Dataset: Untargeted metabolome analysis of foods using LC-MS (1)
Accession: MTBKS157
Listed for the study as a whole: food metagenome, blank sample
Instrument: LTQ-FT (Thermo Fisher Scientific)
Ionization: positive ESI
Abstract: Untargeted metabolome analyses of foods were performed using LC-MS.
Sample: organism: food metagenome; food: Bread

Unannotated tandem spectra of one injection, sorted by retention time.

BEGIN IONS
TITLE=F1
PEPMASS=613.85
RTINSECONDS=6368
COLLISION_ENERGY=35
471.008 23
528.711 36
546.252 54
549.534 36
553.808 13
566.451 17
585.040 45
592.782 100
596.303 33
END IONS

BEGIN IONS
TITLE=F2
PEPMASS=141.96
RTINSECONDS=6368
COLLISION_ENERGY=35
97.817 100
113.823 3
END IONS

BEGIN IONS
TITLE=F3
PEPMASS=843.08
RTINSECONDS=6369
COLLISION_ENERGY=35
388.699 11
691.617 22
819.481 100
824.945 53
828.377 25
END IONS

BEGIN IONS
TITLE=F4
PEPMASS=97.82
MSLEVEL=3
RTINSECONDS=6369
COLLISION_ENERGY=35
56.715 77
70.859 100
END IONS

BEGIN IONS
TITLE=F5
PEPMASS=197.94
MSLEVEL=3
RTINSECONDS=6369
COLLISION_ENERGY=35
67.097 5
113.672 5
133.941 3
139.919 8
141.725 25
153.715 7
156.144 9
167.750 5
168.762 3
169.916 100
179.922 18
END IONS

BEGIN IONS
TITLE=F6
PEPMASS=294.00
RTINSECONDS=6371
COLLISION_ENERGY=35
173.889 4
197.997 3
203.912 4
215.973 2
233.890 11
252.869 3
256.011 2
258.013 4
276.012 100
278.931 3
END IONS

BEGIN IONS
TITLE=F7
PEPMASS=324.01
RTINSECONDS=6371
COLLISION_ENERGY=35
212.249 9
234.015 24
239.788 3
247.016 2
252.060 6
257.800 3
268.225 100
269.968 14
276.219 2
286.686 2
287.987 17
294.076 4
300.761 6
306.064 8
314.889 6
END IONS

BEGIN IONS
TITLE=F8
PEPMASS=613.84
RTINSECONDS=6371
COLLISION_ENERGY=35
177.200 28
307.791 31
413.988 14
431.725 14
455.932 15
477.822 35
489.196 16
499.561 11
523.738 18
531.090 78
533.706 17
541.425 18
542.228 45
548.480 8
551.608 6
567.823 43
570.118 68
583.330 19
584.450 56
589.810 36
594.884 20
595.612 100
599.367 9
604.796 66
END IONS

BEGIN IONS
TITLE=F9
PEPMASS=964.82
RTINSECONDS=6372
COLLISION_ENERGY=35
668.171 46
739.202 100
786.133 50
866.381 11
890.203 10
947.142 29
END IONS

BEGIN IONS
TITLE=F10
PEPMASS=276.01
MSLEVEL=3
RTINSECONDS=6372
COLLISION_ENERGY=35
113.811 5
131.879 6
144.992 3
169.968 35
173.975 85
181.887 21
183.983 5
187.677 4
197.971 84
199.960 67
203.944 9
209.910 42
215.886 34
216.981 3
217.864 20
221.940 4
227.919 94
230.078 7
231.771 10
239.995 44
245.859 34
257.811 100
END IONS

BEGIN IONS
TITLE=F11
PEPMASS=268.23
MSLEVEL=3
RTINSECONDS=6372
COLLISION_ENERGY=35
212.121 100
252.132 8
END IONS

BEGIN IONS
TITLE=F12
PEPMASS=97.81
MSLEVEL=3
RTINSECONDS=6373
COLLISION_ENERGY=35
56.770 100
END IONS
